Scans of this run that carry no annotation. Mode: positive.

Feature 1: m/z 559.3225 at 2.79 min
185.166 | 100
86.095 | 65
213.157 | 44
453.245 | 26
471.221 | 23
244.093 | 21
435.272 | 21
229.160 | 17
522.261 | 15
228.137 | 14

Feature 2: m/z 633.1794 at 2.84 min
633.179 | 100
331.100 | 16
303.088 | 10
483.114 | 6
325.070 | 6
631.158 | 4
86.096 | 4
120.081 | 3
359.047 | 3
219.150 | 3

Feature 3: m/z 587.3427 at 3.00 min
587.342 | 100
86.096 | 12
538.314 | 11
155.082 | 6
537.803 | 6
127.085 | 6
458.265 | 6
231.170 | 6
481.767 | 5
558.002 | 5

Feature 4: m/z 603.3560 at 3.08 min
86.096 | 100
231.171 | 84
417.736 | 82
431.731 | 71
183.149 | 58
432.236 | 50
211.145 | 40
464.267 | 27
155.082 | 25
166.100 | 19

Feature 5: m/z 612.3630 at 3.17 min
86.096 | 100
440.736 | 90
231.170 | 74
438.742 | 65
211.143 | 61
495.281 | 48
183.147 | 39
427.246 | 37
497.791 | 33
554.328 | 32

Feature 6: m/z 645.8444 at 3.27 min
644.012 | 100
86.095 | 30
326.175 | 20
399.736 | 19
227.108 | 19
144.104 | 17
199.105 | 17
613.365 | 17
366.922 | 15
156.178 | 15

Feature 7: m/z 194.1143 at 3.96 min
135.043 | 100
194.117 | 20
107.050 | 19
105.072 | 15
118.917 | 10
120.073 | 8
136.043 | 8
114.968 | 7
128.014 | 7
135.021 | 6

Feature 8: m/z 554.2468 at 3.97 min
554.249 | 100
536.235 | 14
537.247 | 4
518.230 | 4
438.763 | 3
501.215 | 3
500.220 | 3
519.227 | 2
305.117 | 2
260.965 | 2

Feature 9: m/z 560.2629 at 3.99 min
560.265 | 100
558.244 | 12
554.238 | 7
416.208 | 5
555.258 | 5
408.201 | 4
185.138 | 4
557.265 | 4
211.151 | 4
504.206 | 3

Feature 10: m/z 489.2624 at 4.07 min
355.261 | 100
356.269 | 31
143.088 | 22
259.175 | 16
213.164 | 16
357.269 | 14
227.179 | 13
246.156 | 12
387.209 | 12
479.220 | 12

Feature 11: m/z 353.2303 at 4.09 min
353.231 | 100
253.199 | 16
138.991 | 12
230.138 | 10
146.061 | 10
298.008 | 10
298.684 | 10
258.011 | 10
225.163 | 10
250.976 | 9

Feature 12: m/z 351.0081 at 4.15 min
233.190 | 100
241.988 | 17
200.022 | 15
311.001 | 13
313.923 | 12
147.113 | 12
132.928 | 11
230.905 | 11
97.026 | 10
247.937 | 10

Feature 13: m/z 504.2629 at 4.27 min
504.264 | 100
486.248 | 12
487.255 | 5
468.237 | 4
406.245 | 4
460.273 | 3
460.299 | 3
487.216 | 3
502.312 | 3
455.155 | 3

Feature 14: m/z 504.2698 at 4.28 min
504.263 | 100
486.248 | 20
469.243 | 13
468.232 | 12
291.914 | 11
487.255 | 11
442.259 | 10
248.855 | 10
122.101 | 9
184.011 | 8

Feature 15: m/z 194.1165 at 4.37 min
135.044 | 100
107.049 | 69
136.048 | 21
188.923 | 14
134.963 | 12
132.927 | 11
136.951 | 10
140.063 | 10
178.999 | 10
89.061 | 8

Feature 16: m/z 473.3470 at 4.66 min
470.303 | 100
240.058 | 51
392.891 | 48
163.148 | 47
334.043 | 47
340.107 | 46
98.988 | 45
285.063 | 45
136.918 | 44
197.046 | 44

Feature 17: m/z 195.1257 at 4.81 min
135.043 | 100
107.049 | 96
136.045 | 24
174.970 | 16
91.053 | 12
154.071 | 10
83.929 | 10
110.975 | 10
149.964 | 9
102.947 | 9

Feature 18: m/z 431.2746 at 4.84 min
431.278 | 100
429.262 | 54
86.063 | 6
195.000 | 6
227.966 | 5
124.029 | 5
287.850 | 5
331.220 | 5
369.168 | 5
275.194 | 4

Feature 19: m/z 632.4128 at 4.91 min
355.264 | 100
356.268 | 27
465.252 | 25
373.274 | 22
447.242 | 16
466.256 | 7
431.279 | 6
374.277 | 6
483.264 | 5
448.245 | 4

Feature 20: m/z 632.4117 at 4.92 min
355.264 | 100
373.272 | 34
356.264 | 28
465.254 | 25
447.246 | 18
431.277 | 13
483.263 | 10
448.246 | 10
466.254 | 6
245.155 | 6

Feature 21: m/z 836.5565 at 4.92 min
431.277 | 100
432.281 | 19
373.274 | 13
355.264 | 9
449.289 | 6
426.321 | 6
374.278 | 4
356.268 | 3
433.284 | 2

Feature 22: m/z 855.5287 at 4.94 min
855.527 | 100
465.251 | 51
447.246 | 45
355.260 | 18
483.262 | 17
448.241 | 14
431.281 | 13
484.264 | 12
466.259 | 12
651.368 | 9

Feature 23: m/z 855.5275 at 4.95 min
855.529 | 100
465.250 | 72
447.247 | 42
466.263 | 17
448.252 | 17
431.282 | 12
651.383 | 11
414.302 | 10
483.277 | 9
120.083 | 9

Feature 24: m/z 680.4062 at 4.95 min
355.264 | 100
373.275 | 49
356.270 | 26
465.256 | 22
447.243 | 18
410.763 | 10
466.246 | 10
431.276 | 10
545.239 | 10
456.267 | 9

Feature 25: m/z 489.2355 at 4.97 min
465.253 | 100
447.238 | 77
80.946 | 46
431.275 | 33
453.258 | 27
429.232 | 22
483.264 | 20
333.317 | 18
433.235 | 16
411.728 | 14

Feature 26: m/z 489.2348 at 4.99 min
465.250 | 100
453.258 | 78
447.242 | 68
429.240 | 45
411.225 | 39
483.263 | 34
80.947 | 27
431.278 | 24
466.249 | 23
147.113 | 23

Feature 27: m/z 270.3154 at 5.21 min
270.317 | 100
186.221 | 63
84.959 | 14
187.221 | 13
85.100 | 10
145.019 | 6
186.114 | 6
245.804 | 4
134.923 | 4
228.983 | 4

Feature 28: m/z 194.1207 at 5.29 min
135.043 | 100
107.049 | 59
136.047 | 27
108.053 | 23
194.120 | 19
122.037 | 13
107.095 | 11
140.950 | 11
162.899 | 11
121.077 | 11

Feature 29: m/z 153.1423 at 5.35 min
128.024 | 100
125.104 | 79
108.079 | 60
97.935 | 58
90.047 | 55
132.959 | 55
110.069 | 42
132.881 | 32

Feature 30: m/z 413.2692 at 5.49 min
413.263 | 100
135.116 | 12
251.053 | 12
188.908 | 11
216.875 | 11
294.016 | 11
165.043 | 10
371.246 | 10
283.070 | 9
232.113 | 9

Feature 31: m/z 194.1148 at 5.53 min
135.043 | 100
107.050 | 38
149.064 | 14
150.058 | 8
84.961 | 7
121.023 | 6
95.049 | 6
128.963 | 6
90.901 | 5
194.118 | 5

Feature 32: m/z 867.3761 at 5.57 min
453.171 | 100
454.170 | 29
86.095 | 13
622.030 | 11
588.259 | 11
102.053 | 10
226.119 | 10
455.163 | 10
503.031 | 10
571.666 | 10

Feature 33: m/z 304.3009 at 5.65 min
91.053 | 100
304.302 | 63
212.238 | 37
92.056 | 24
84.962 | 13
160.120 | 11
222.948 | 11
149.056 | 11
302.290 | 10
154.899 | 9

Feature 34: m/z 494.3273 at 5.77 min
184.074 | 100
86.094 | 39
104.108 | 31
185.074 | 24
124.997 | 16
111.977 | 14
229.052 | 13
258.203 | 12
326.883 | 12
81.067 | 11

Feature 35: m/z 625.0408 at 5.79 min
622.029 | 100
623.031 | 18
540.006 | 12
558.017 | 5
477.990 | 4
393.970 | 3
455.986 | 2
475.993 | 2

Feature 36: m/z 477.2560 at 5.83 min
449.259 | 100
450.265 | 42
431.242 | 41
194.975 | 13
167.014 | 13
467.270 | 11
279.064 | 10
307.158 | 9
266.894 | 9
152.062 | 8

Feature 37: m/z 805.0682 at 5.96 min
415.283 | 100
416.286 | 23
433.293 | 16
357.280 | 7
608.420 | 6
608.922 | 5
434.297 | 3
417.290 | 2

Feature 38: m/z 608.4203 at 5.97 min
357.280 | 100
358.283 | 27
449.258 | 23
431.246 | 13
467.269 | 12
394.265 | 5
412.276 | 5
403.269 | 5
450.257 | 5
421.278 | 4

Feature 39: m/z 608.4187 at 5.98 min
357.279 | 100
358.281 | 23
449.260 | 15
467.272 | 13
450.260 | 8
431.245 | 8
339.271 | 6
447.238 | 6
215.184 | 5
403.272 | 3

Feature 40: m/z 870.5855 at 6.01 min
337.274 | 100
478.294 | 66
479.298 | 26
460.283 | 22
338.277 | 18
461.287 | 14
475.793 | 13
476.248 | 12
473.239 | 10
357.281 | 9

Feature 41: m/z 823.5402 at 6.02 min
823.538 | 100
449.254 | 35
447.248 | 26
431.243 | 24
467.272 | 20
448.239 | 18
415.272 | 18
450.265 | 16
627.887 | 14
452.265 | 13

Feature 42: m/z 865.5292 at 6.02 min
473.244 | 100
475.798 | 75
476.298 | 47
478.296 | 29
474.243 | 20
80.949 | 17
415.280 | 15
104.108 | 14
474.791 | 12
337.275 | 12

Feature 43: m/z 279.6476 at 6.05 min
184.073 | 100
104.107 | 45
112.991 | 33
240.099 | 26
124.999 | 20
131.001 | 14
86.095 | 13
162.945 | 11
181.027 | 11
136.933 | 10

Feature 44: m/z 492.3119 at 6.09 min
184.073 | 100
489.340 | 18
411.173 | 15
86.094 | 14
337.273 | 13
395.677 | 11
175.137 | 10
294.840 | 10
184.111 | 10
313.278 | 10

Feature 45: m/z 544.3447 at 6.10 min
483.248 | 100
484.251 | 35
184.075 | 35
146.980 | 35
104.106 | 32
542.318 | 25
494.002 | 11
337.276 | 7
348.221 | 7
526.338 | 7

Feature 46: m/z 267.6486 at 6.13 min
240.099 | 100
125.000 | 79
184.073 | 55
181.025 | 49
133.102 | 48
178.977 | 44
242.108 | 43
139.065 | 42
163.019 | 39
222.140 | 39

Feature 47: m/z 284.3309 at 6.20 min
284.333 | 100
198.981 | 14
205.039 | 11
208.884 | 11
135.171 | 10
111.041 | 9
84.959 | 9
236.869 | 9
135.118 | 9
267.102 | 9

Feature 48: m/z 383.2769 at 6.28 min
383.278 | 100
276.860 | 5
83.059 | 5
83.929 | 5
136.911 | 5
206.965 | 5
371.232 | 5
162.917 | 4
216.005 | 4
82.942 | 4

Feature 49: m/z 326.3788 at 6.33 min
326.379 | 100
186.223 | 25
97.071 | 3
120.091 | 3
191.145 | 3
251.913 | 3
310.313 | 3
105.067 | 3
297.183 | 3
80.947 | 3

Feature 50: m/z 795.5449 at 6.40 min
795.553 | 100
310.835 | 12
115.963 | 10
625.893 | 10
152.119 | 10
293.004 | 9
339.195 | 9
453.037 | 9
454.905 | 9
563.343 | 9

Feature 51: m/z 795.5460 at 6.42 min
795.541 | 100
184.071 | 11
388.124 | 9
123.043 | 9
466.743 | 8
252.045 | 7
462.730 | 7
685.155 | 7
293.113 | 7
332.272 | 7

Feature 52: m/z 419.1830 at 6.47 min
419.182 | 100
321.143 | 19
184.889 | 12
360.353 | 10
175.150 | 8
416.304 | 8
243.042 | 8
245.166 | 7
282.062 | 7
81.068 | 7

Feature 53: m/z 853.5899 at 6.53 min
853.583 | 100
851.551 | 15
117.959 | 12
310.924 | 12
339.205 | 11
506.239 | 11
264.860 | 11
373.226 | 11
137.056 | 10
551.025 | 10

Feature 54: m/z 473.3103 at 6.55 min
473.308 | 100
415.309 | 15
196.915 | 10
305.221 | 8
262.922 | 8
319.135 | 7
166.998 | 7
242.938 | 7
272.851 | 7
197.927 | 7

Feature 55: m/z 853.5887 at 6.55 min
853.589 | 100
240.871 | 9
264.273 | 7
580.550 | 7
104.104 | 7
134.973 | 7
272.773 | 7
491.170 | 7
117.959 | 6
575.135 | 6

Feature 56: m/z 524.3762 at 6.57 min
184.074 | 100
339.291 | 30
352.289 | 13
95.084 | 12
465.269 | 8
191.025 | 7
522.115 | 7
301.077 | 6
155.005 | 6
167.065 | 6

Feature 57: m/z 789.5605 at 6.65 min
184.075 | 100
789.559 | 48
185.077 | 13
86.096 | 9
345.248 | 6
355.177 | 5
219.969 | 5
348.740 | 5
397.278 | 5
395.036 | 5

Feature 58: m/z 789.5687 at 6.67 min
789.565 | 100
184.072 | 75
185.074 | 19
450.245 | 7
567.026 | 7
104.109 | 6
261.144 | 6
397.270 | 6
395.236 | 6
726.595 | 5

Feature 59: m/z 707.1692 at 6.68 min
184.073 | 100
707.165 | 65
285.013 | 10
343.222 | 7
101.071 | 6
178.032 | 5
435.193 | 5
159.077 | 5
285.231 | 5
418.269 | 5

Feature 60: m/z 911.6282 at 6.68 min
911.630 | 100
427.236 | 9
909.002 | 8
566.332 | 8
287.193 | 8
354.900 | 7
685.282 | 7
358.768 | 7
375.122 | 7
357.279 | 7

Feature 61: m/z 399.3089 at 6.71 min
399.307 | 100
298.275 | 36
272.161 | 13
157.097 | 12
309.007 | 12
237.075 | 11
89.018 | 11
222.990 | 11
334.207 | 11
154.979 | 10

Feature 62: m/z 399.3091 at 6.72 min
399.311 | 100
298.273 | 43
299.278 | 14
117.958 | 13
159.026 | 12
139.113 | 11
313.149 | 10
295.233 | 10
113.972 | 9
150.033 | 9

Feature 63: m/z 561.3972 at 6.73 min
561.391 | 100
118.961 | 12
559.157 | 10
389.193 | 10
267.053 | 9
83.059 | 8
239.063 | 8
90.972 | 8
341.287 | 8
504.438 | 8

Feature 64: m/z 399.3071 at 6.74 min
399.309 | 100
137.096 | 14
115.963 | 10
283.299 | 7
394.996 | 7
115.057 | 7
122.039 | 6
264.267 | 6
187.046 | 6
243.063 | 6

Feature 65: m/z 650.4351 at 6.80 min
184.075 | 100
479.329 | 12
86.093 | 9
428.219 | 8
185.085 | 8
277.213 | 7
358.239 | 7
133.088 | 7
219.029 | 7
389.374 | 7

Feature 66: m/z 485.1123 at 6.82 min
485.114 | 100
216.923 | 14
195.950 | 13
368.277 | 12
83.059 | 11
466.365 | 11
189.045 | 11
202.016 | 11
80.948 | 10
277.919 | 10

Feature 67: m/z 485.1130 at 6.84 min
485.115 | 100
225.075 | 10
244.082 | 9
221.075 | 8
367.242 | 8
483.293 | 8
108.987 | 7
118.089 | 7
225.056 | 7
85.100 | 7

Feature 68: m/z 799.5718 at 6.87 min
355.263 | 100
184.072 | 53
356.265 | 20
373.274 | 10
337.254 | 7
161.126 | 5
727.515 | 4
245.154 | 4
133.101 | 3
353.249 | 3

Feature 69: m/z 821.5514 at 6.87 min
821.552 | 100
184.072 | 31
185.079 | 8
431.276 | 6
216.922 | 4
302.807 | 4
355.817 | 4
89.060 | 4
186.085 | 4
444.277 | 4

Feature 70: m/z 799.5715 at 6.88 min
355.263 | 100
184.073 | 91
356.267 | 32
373.278 | 13
337.256 | 12
86.096 | 7
207.133 | 6
200.948 | 5
247.169 | 5
709.519 | 5

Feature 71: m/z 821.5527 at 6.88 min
821.554 | 100
184.073 | 69
274.097 | 9
216.920 | 9
765.573 | 8
468.302 | 8
648.718 | 8
105.111 | 8
818.487 | 8
186.081 | 7

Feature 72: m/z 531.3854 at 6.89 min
531.386 | 100
283.270 | 36
235.058 | 17
225.108 | 16
184.892 | 14
204.899 | 14
251.002 | 14
103.020 | 12
239.164 | 12
299.308 | 12

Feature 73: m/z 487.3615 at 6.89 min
487.365 | 100
159.017 | 11
228.230 | 9
179.101 | 9
471.272 | 8
364.939 | 7
485.379 | 7
149.093 | 7
190.038 | 7
351.155 | 7

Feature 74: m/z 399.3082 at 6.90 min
399.306 | 100
298.268 | 23
252.267 | 20
127.077 | 18
115.964 | 13
171.981 | 12
225.127 | 11
86.101 | 10
143.015 | 10
145.102 | 10

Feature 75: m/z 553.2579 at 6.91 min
553.256 | 100
551.639 | 15
419.185 | 12
550.638 | 11
184.888 | 10
420.200 | 7
387.013 | 6
196.978 | 6
313.187 | 6
299.065 | 5

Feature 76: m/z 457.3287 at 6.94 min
457.331 | 100
271.120 | 10
455.321 | 10
374.796 | 8
396.215 | 8
160.049 | 8
184.068 | 8
334.079 | 8
411.317 | 8
455.267 | 7

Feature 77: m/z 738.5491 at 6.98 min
738.546 | 100
184.074 | 11
735.508 | 4
691.510 | 4
735.468 | 4
692.488 | 3
226.948 | 3
673.502 | 3
713.990 | 3
673.537 | 3

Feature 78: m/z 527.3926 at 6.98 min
527.393 | 100
158.964 | 6
142.942 | 4
283.261 | 4
184.891 | 4
284.270 | 3
271.294 | 3
471.349 | 3
297.262 | 3
132.988 | 3

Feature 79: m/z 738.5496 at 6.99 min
738.549 | 100
691.510 | 12
184.075 | 9
673.504 | 5
227.959 | 5
674.488 | 5
601.007 | 4
534.896 | 4
735.505 | 4
323.143 | 4

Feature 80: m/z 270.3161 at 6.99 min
270.317 | 100
186.223 | 34
102.129 | 16
184.204 | 6
187.222 | 5
266.099 | 4
81.074 | 3
125.030 | 3
117.096 | 3
218.861 | 3

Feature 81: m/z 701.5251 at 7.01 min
560.506 | 100
184.074 | 97
658.482 | 94
701.530 | 82
561.510 | 44
226.955 | 33
334.274 | 32
659.482 | 29
578.519 | 25
125.000 | 22

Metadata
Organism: Clostridiales bacterium oral taxon 876
MS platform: maXis
Time: 72 h anaerobic incubation
Medium: fecal culture medium with bile salts
Strain: Clostridiales sp. F0540
Material: bacterial culture
Extract: methanol
Method: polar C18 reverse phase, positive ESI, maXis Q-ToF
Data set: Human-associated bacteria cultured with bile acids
